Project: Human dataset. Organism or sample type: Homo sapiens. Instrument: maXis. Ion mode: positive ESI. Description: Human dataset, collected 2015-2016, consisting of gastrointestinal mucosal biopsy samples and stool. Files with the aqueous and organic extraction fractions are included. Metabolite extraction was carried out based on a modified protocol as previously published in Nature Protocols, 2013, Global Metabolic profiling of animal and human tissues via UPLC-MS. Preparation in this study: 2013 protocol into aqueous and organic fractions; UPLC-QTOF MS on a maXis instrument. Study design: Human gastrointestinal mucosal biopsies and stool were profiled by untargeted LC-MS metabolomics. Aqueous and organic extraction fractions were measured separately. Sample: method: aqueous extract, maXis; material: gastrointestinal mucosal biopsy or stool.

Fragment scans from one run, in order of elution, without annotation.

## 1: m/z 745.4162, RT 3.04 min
mz	INTENSITY
136.0630	14
141.1011	13
147.0774	10
152.0565	14
201.1264	11
216.0989	10
226.1181	10
240.1320	9
253.1606	11
383.2086	12
399.2328	13
509.2608	11
617.3489	11
745.4143	100

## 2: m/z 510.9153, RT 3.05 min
mz	INTENSITY
102.0561	39
110.0708	73
111.0745	24
129.1016	30
136.0750	100
157.1335	23
175.1176	30
181.1084	27
227.1007	24
258.1045	25
287.1357	24
304.1602	32
365.1907	26
488.2782	38

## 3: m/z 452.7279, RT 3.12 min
mz	INTENSITY
110.0699	15
119.0494	11
136.0745	100
156.0772	11
157.0586	13
175.0697	30
175.1185	16
183.1498	19
203.0637	19
215.1115	12
270.1686	12
345.2273	11
442.2752	45
443.2807	11

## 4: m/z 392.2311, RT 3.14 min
mz	INTENSITY
110.0709	22
120.0791	88
127.0861	29
129.1014	100
130.0832	27
130.1026	25
136.0635	52
155.0815	20
159.0833	22
197.1640	20
226.1538	34
227.1544	20
244.1608	19
341.1221	22

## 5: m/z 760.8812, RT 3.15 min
mz	INTENSITY
169.0958	39
199.0737	30
213.0876	37
240.1327	77
298.1418	29
342.1293	77
413.1683	100
431.1715	29
444.2433	34
545.7985	38
612.3282	47
622.0237	41
675.9561	32
695.9688	33

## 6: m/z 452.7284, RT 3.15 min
mz	INTENSITY
102.0559	16
110.0695	26
115.0871	21
120.0794	13
129.1017	34
136.0752	100
156.0762	33
157.0592	21
175.1188	14
185.1645	17
211.1413	16
227.1197	13
442.2752	33
443.2746	14

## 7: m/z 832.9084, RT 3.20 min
mz	INTENSITY
155.0827	38
156.0818	21
254.1441	20
268.1645	45
324.1544	22
339.2363	37
367.2310	46
482.2586	43
491.2416	32
683.3404	27
814.3896	100
815.3885	47
816.3990	42
832.9011	96

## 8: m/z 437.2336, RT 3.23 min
mz	INTENSITY
110.0705	9
120.0808	12
129.1028	13
130.0662	6
130.0810	6
136.0711	8
171.1170	6
173.0908	6
197.1283	5
199.0751	6
244.1719	9
373.1766	10
387.1990	8
437.2349	100

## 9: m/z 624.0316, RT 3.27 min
mz	INTENSITY
331.9529	2
351.9582	1
393.9693	3
413.9765	2
415.9713	2
455.9872	2
475.9918	3
477.9876	5
540.0047	11
541.0063	1
558.0147	4
622.0289	100
624.0312	2

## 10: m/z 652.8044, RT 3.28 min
mz	INTENSITY
129.1018	100
136.0739	13
147.1113	25
185.0907	14
213.0853	26
226.1189	38
244.1281	14
246.1793	14
258.1395	28
276.1536	18
344.1238	20
389.2343	17
516.2132	13
544.2048	20

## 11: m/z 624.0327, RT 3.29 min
mz	INTENSITY
331.9527	2
351.9582	1
393.9687	3
413.9761	2
415.9709	2
455.9855	3
475.9910	3
477.9883	5
540.0043	13
541.0068	2
558.0149	4
622.0289	100
624.0316	2

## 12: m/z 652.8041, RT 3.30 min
mz	INTENSITY
102.0530	21
129.1017	100
136.0750	43
147.1141	30
213.0862	25
226.1178	42
244.1272	22
245.1303	20
247.0707	20
276.1546	21
292.1620	30
344.1271	26
544.2034	23
652.8046	28

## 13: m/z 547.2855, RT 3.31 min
mz	INTENSITY
120.0820	66
129.1017	66
155.0809	100
159.1113	42
172.1069	50
211.1433	35
212.1024	63
226.1545	35
254.1472	44
283.1735	77
311.1696	57
331.1801	41
343.1965	85
430.2449	38

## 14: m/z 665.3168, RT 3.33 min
mz	INTENSITY
110.0706	22
129.1010	100
136.0746	96
197.1635	31
199.0681	17
201.1220	27
231.1211	31
253.0934	39
279.0964	20
423.7132	17
533.2346	19
565.2677	16
622.0283	92
628.3384	23

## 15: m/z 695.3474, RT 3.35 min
mz	INTENSITY
120.0820	25
129.1009	100
130.1045	38
199.1791	53
204.0902	25
216.0953	25
274.0968	29
297.1506	31
300.1090	26
316.1487	28
414.2538	27
426.2069	25
458.2495	28
491.2249	26

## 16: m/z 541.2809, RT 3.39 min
mz	INTENSITY
110.0710	100
120.0812	78
129.1028	67
156.0767	75
175.1196	38
186.0877	40
187.0697	70
201.1249	56
226.1165	46
240.1305	45
251.1045	41
258.1080	39
286.1386	39
532.2786	38

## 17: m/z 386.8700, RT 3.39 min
mz	INTENSITY
104.0521	33
120.0788	32
129.1012	91
136.0716	29
147.1107	30
167.0809	69
185.0915	33
199.1060	84
200.1412	32
227.1020	86
228.1323	28
244.1635	100
246.0896	46
357.1187	35

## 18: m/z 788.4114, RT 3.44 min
mz	INTENSITY
110.0706	20
129.1026	22
136.0598	21
242.1145	13
268.1632	18
329.1832	16
348.0666	24
355.1932	15
373.2091	100
374.2062	18
398.2037	15
439.0984	18
460.2401	18
683.3737	15

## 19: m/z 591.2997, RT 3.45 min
mz	INTENSITY
110.0717	15
129.1017	25
136.0734	11
171.0775	12
198.1221	19
223.1515	11
226.1173	20
240.0978	13
306.9999	100
308.0049	14
308.9990	38
313.1502	17
314.1351	18
428.2154	16

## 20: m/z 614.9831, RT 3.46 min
mz	INTENSITY
101.0688	84
101.1099	46
129.1028	100
136.0733	61
157.0956	91
167.0845	65
185.0884	98
226.1155	88
244.1340	54
261.1540	70
330.1767	54
331.1536	55
348.1859	65
484.2802	57

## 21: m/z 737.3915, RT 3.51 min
mz	INTENSITY
129.1016	57
147.1143	10
186.1229	17
226.1538	12
244.1646	100
245.1681	13
283.1377	29
301.1486	27
357.2489	15
396.2230	14
414.2333	40
513.2999	26
605.2454	10
737.3920	41

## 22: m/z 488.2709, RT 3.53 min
mz	INTENSITY
129.1021	60
147.1121	28
183.1497	14
186.1227	14
187.1062	20
205.0817	16
226.1555	16
244.1651	100
245.1668	16
272.0861	20
283.1387	16
290.0965	15
301.1474	15
414.2327	23

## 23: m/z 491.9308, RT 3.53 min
mz	INTENSITY
102.0551	15
129.1021	71
147.1123	25
157.0591	16
187.1069	16
226.1533	14
244.1643	100
245.1669	13
272.0871	14
283.1394	19
290.0972	16
301.1491	19
396.2240	15
414.2344	24

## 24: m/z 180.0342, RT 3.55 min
mz	INTENSITY
97.9679	7
98.9351	6
110.0035	6
110.0623	6
130.1198	6
137.0168	82
137.0785	6
138.0171	5
151.8995	6
165.0113	100
166.0168	17
167.0107	11
167.9418	6
180.0354	25

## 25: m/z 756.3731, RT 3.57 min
mz	INTENSITY
102.0547	45
114.0534	22
129.1022	73
136.0756	22
147.1126	23
230.1501	28
243.0963	50
245.0765	69
310.1756	46
358.1229	100
376.1134	21
424.2171	37
552.3118	34
756.3705	91

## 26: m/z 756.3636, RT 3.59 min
mz	INTENSITY
102.0534	50
114.0535	31
129.1000	100
136.0740	24
147.1104	51
227.0606	24
230.1461	37
243.0945	55
245.0719	53
310.1735	34
358.1180	81
424.2109	48
552.3069	27
756.3631	90

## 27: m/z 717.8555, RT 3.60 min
mz	INTENSITY
129.1004	100
183.1479	13
185.0896	13
195.0734	13
209.0912	14
213.0838	25
216.1301	13
219.0737	12
226.1155	33
227.1146	13
240.1298	27
244.1224	20
258.1048	15
585.2408	17

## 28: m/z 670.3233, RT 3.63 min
mz	INTENSITY
110.0675	35
120.0797	31
129.0991	100
136.0749	27
159.0758	47
169.0926	34
173.1270	31
175.1154	31
189.0836	30
213.0825	45
217.0786	32
227.0652	29
258.1021	27
532.2746	27

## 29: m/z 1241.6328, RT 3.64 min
mz	INTENSITY
129.1028	100
130.1065	11
226.1194	46
227.0635	11
244.1282	30
337.1476	11
355.1610	21
373.1723	18
491.2101	12
544.2111	15
619.3077	12
993.5182	10
1031.1907	13
1241.6327	88

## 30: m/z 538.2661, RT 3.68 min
mz	INTENSITY
120.0827	46
129.1021	100
136.0609	44
141.0987	43
143.1168	31
155.0798	38
169.0956	40
169.1319	45
185.0944	54
201.1196	37
233.0945	35
240.1297	55
258.1433	33
513.3084	33
